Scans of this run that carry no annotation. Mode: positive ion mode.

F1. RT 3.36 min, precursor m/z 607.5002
MZ: 607.5004,589.4451,565.2523,563.2543,547.3195,547.2891,547.2551,547.2321,547.1990,545.2315,487.2246,465.2551,457.2140,445.3953,413.3272,413.2975,413.2634,371.0530,367.2791,341.2429,323.2246,301.1336,222.0795,217.0203,195.0464,195.0312,116.9726,59.0626
Intensity: 1000,20,38,96,57,75,280,182,94,56,101,35,69,34,98,131,213,26,108,109,662,42,24,63,34,236,26,91

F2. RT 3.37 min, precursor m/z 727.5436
MZ: 727.5510,710.5406,710.4974,667.5179,664.4663,607.5136,607.4919,607.4734,533.4291,533.3440,533.2987,455.2997,443.3142,443.2705,443.2415,442.9785,441.9898,383.2492,383.2335,341.2315,323.2257,309.2234,309.2083,253.0824,195.0315,59.0632
Intensity: 112,22,33,1000,64,61,152,68,77,86,29,35,26,220,61,26,140,49,27,26,169,39,199,87,89,25

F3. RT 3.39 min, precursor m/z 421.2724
MZ: 421.2740,368.3483,338.9614,314.0068,301.0143,300.9702,275.0295,275.0014,256.9897,256.9673,214.9546,198.9502,195.0464,169.0269,154.9260,113.0008,88.0778,59.0660,57.0321
Intensity: 621,114,73,23,23,23,44,44,269,207,58,47,55,1000,115,227,93,71,40

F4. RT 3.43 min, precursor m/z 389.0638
MZ: 389.0651,371.0583,195.0365,152.9913,134.9774,116.9683
Intensity: 72,193,1000,24,37,278

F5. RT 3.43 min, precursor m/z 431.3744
MZ: 414.3346,414.3073,413.3188,371.2425,312.2956,237.0833,195.0369,161.0332,134.9778,116.9676,59.0656
Intensity: 23,29,39,25,23,1000,638,20,35,200,30

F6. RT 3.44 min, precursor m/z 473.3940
MZ: 473.3896,413.2704,279.0996,279.0863,237.0937,237.0783,195.0360,134.9772,116.9819,116.9713,116.9669,88.0748,59.0648
Intensity: 191,268,450,110,186,270,1000,115,71,107,47,394,270

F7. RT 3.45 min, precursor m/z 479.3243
MZ: 479.3234,461.3941,418.9717,397.2537,314.9931,314.9770,195.0562,195.0350,59.0625,58.9167
Intensity: 1000,58,18,18,48,96,38,144,572,14

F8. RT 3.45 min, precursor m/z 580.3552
MZ: 580.3508,562.4886,562.4745,260.9319,205.1160,195.0359,184.0732,116.9701,59.0636
Intensity: 268,167,83,57,67,1000,64,227,27

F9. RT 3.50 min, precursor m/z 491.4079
MZ: 489.7748,474.3777,474.3054,431.2469,431.0216,413.2418,409.2925,409.2779,379.1942,297.1295,267.0423,237.0781,195.0352,126.0222,126.0168,101.1182,100.1170,100.1110,84.0909,59.0705,59.0622
Intensity: 185,182,46,1000,348,128,381,127,163,72,103,54,390,117,47,218,56,199,38,70,504

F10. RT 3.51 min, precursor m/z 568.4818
MZ: 551.4513,550.4201,533.4567,515.4459,515.4213,508.3445,497.4496,497.4231,487.4275,415.3533,371.3656,327.2095,313.3103,285.3036,284.2993,279.2547,279.2415,265.2169,163.1263,161.1339,133.0861,100.1087,89.0616,57.0757
Intensity: 874,35,1000,162,99,66,226,161,98,75,43,73,65,37,93,49,105,72,38,37,38,22,65,22

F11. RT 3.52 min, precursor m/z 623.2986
MZ: 623.2986,563.2936,561.2606,503.3419,429.2232,371.0603,195.0377,59.0628
Intensity: 1000,9,45,34,16,73,16,188

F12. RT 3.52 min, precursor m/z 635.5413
MZ: 635.5328,383.3067,373.2119,355.2202,59.0633
Intensity: 1000,18,36,388,202

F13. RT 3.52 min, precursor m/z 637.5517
MZ: 637.5440,629.4612,628.9957,628.9554,620.5101,619.4011,601.4213,581.2715,581.2366,579.4542,579.4389,565.3807,525.1697,469.1147,443.3542,393.1003,393.0810,385.3755,356.2259,341.3505,341.3322,337.0202,243.1430,177.1097,133.0867,100.1165,89.0623,59.0626
Intensity: 1000,175,63,406,104,132,301,61,625,101,101,99,160,72,106,249,260,115,79,129,77,77,117,89,154,75,269,116

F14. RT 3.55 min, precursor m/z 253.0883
MZ: 253.0906,195.0362,152.9885,134.9785,116.9685,114.9521,88.9377,59.0630
Intensity: 116,1000,31,55,754,24,36,395

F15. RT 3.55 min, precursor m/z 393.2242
MZ: 376.3320,376.2635,375.2623,261.1470,253.0931,217.0259,217.0093,199.1855,195.0305,168.0336,167.0313,151.0274,150.0262,149.0240,116.9665,113.1346,113.0574,100.1130,59.0634,57.0753
Intensity: 109,509,36,121,149,60,83,159,323,73,162,315,505,1000,88,120,100,150,149,42

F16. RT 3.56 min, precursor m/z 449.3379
MZ: 449.3435,432.3600,432.3340,431.0321,414.3283,396.3028,388.9606,381.2877,342.3037,341.3089,262.8358,255.0046,254.9860,254.0988,253.0965,197.0490,196.0354,195.0342,147.0691,116.9881,116.9684,59.0628
Intensity: 922,164,215,34,426,49,32,42,428,65,53,83,39,39,39,57,76,353,30,26,119,1000

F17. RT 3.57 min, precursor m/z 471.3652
MZ: 471.3713,454.4048,454.3717,436.4203,436.3887,436.3504,418.3799,418.3573,413.2620,411.0394,384.9697,372.2200,308.9154,277.0987,217.0204,206.8416,195.0319,187.0873,116.9694,112.1192,59.0621,57.0705
Intensity: 509,98,98,53,436,96,1000,94,93,573,90,98,81,25,75,44,430,21,143,32,47,23

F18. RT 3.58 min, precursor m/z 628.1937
MZ: 628.1935,611.1761,593.1559,587.2402,587.2178,522.2256,474.2039,445.1207,445.0962,435.3829,429.1060,429.0833,415.2546,389.1162,371.1009,355.0691,341.0350,341.0157,297.0779,281.0532,266.9996,241.0684,223.0637,207.0299,195.0374,133.0871,73.0490
Intensity: 556,27,110,97,52,22,28,267,21,45,36,118,41,32,1000,861,47,131,38,181,231,31,230,75,40,24,30

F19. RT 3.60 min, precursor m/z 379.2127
MZ: 379.2102,362.3300,361.3474,361.2811,361.2047,344.3161,342.3074,318.9908,280.0994,279.0919,275.0779,275.0120,270.2819,258.9595,257.9770,256.9625,249.0825,217.0191,214.9523,201.0459,196.9396,195.1292,195.0389,185.1600,172.9448,154.9355,149.0252,116.9686
Intensity: 201,248,48,48,72,350,85,159,311,175,163,60,94,260,61,168,140,1000,567,58,80,53,171,78,102,63,422,58

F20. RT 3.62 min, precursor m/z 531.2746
MZ: 531.2733,471.2744,471.2158,471.0543,411.2363,411.1750,411.0374,397.1960,382.3038,371.0545,338.2072,337.2213,337.1717,337.1422,337.1228,308.9227,307.1206,279.0911,263.1278,243.1020,237.0812,235.1507,195.0371,135.0809,133.0661,119.0861,100.1097,91.0548
Intensity: 1000,67,38,47,32,71,23,106,14,14,14,29,16,16,42,25,16,40,36,25,14,42,62,14,99,465,17,15

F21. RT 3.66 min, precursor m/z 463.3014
MZ: 445.3763,430.0868,403.3633,403.2766,381.3018,329.2486,195.0353,167.0745,127.0371,104.9939
Intensity: 59,42,30,191,1000,55,49,39,23,96

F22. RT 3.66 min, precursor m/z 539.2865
MZ: 539.2830,497.2668,479.2658,477.7650,423.2455,405.2300,383.2505,381.3002,375.0092,213.0064,119.0910
Intensity: 216,90,1000,26,31,284,24,32,76,84,46

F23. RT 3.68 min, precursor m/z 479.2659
MZ: 479.2703,419.2510,405.2329,405.2165,397.2692,335.3341,314.9924,213.0040,195.0407,195.0264,120.9715,100.1171,59.0604
Intensity: 1000,80,26,143,361,24,223,170,54,54,78,39,10

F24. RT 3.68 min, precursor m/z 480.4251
MZ: 463.4064,463.3812,463.3093,463.2804,463.2592,463.1346,463.1134,445.3584,445.2799,439.3047,406.2170,398.2773,389.2680,355.0851,355.0701,313.3276,297.1035,297.0723,281.0540,266.9940,265.0292,223.0756,223.0625,207.0421,120.9659,89.0807,89.0574
Intensity: 985,286,176,132,44,132,132,345,1000,86,41,122,121,115,173,145,158,35,804,100,66,61,107,220,101,96,58

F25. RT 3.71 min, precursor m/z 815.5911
MZ: 815.5925,755.5701,681.5306,663.5180,457.2843,415.2747,397.2624,341.2376,323.2258
Intensity: 877,437,143,121,1000,71,125,42,276

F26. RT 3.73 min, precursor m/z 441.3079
MZ: 441.3074,424.3708,424.2516,423.2910,406.3795,406.2522,406.1838,383.3310,383.3041,382.3011,381.2990,364.1945,341.3081,325.2605,307.2458,295.1699,286.2299,277.0487,261.0250,260.9686,175.0441,157.0355,153.0019,145.0353,127.0212,115.0248,82.9462,59.0645
Intensity: 1000,12,19,73,52,28,9,9,99,90,39,49,19,41,76,8,10,11,36,7,324,40,11,10,14,11,9,8

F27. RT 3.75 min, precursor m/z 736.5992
MZ: 736.5959,557.9436,557.4427,415.2731,378.7911,378.3452,378.2897,377.3445,376.3416,361.3204,360.3183,359.3133,343.3110,342.3069,341.3039,323.2254,268.2719,267.2685,245.1581
Intensity: 122,73,894,61,46,92,1000,126,76,143,231,164,85,162,130,74,25,25,52

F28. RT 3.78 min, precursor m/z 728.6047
MZ: 696.9222,549.9698,549.9505,549.4575,549.3726,549.3502,549.3333,547.7172,531.3170,473.3307,455.3154,399.2991,397.2640,381.2918,370.8017,370.7012,370.3329,370.2991,370.1925,341.3087,323.2265,323.2140,307.2423,289.1705,280.1561,267.2883,237.1752,207.0678
Intensity: 41,70,75,1000,37,144,46,119,27,68,106,232,31,38,133,38,85,803,336,41,33,21,27,82,33,26,98,71

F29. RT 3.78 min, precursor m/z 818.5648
MZ: 818.5683,756.5748,755.5734,681.5307,663.5266,478.2738,460.2597,415.2744,397.2646,341.2382,323.2273
Intensity: 1000,37,53,18,22,24,708,16,66,29,161

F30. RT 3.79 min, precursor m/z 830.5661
MZ: 830.5722,770.5521,752.5534,752.5301,734.5195,697.5209,696.5139,678.5108,472.2636,454.2515,430.2584,412.2583,412.2299,341.3042,338.2044,323.2281,205.9964,184.0715
Intensity: 630,1000,78,111,26,47,185,115,583,82,43,46,52,95,199,25,23,24

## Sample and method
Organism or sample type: Homo sapiens
Clinical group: bipolar disorder (type I)
Method: positive mode QTOF
Material: fasted plasma
Dataset: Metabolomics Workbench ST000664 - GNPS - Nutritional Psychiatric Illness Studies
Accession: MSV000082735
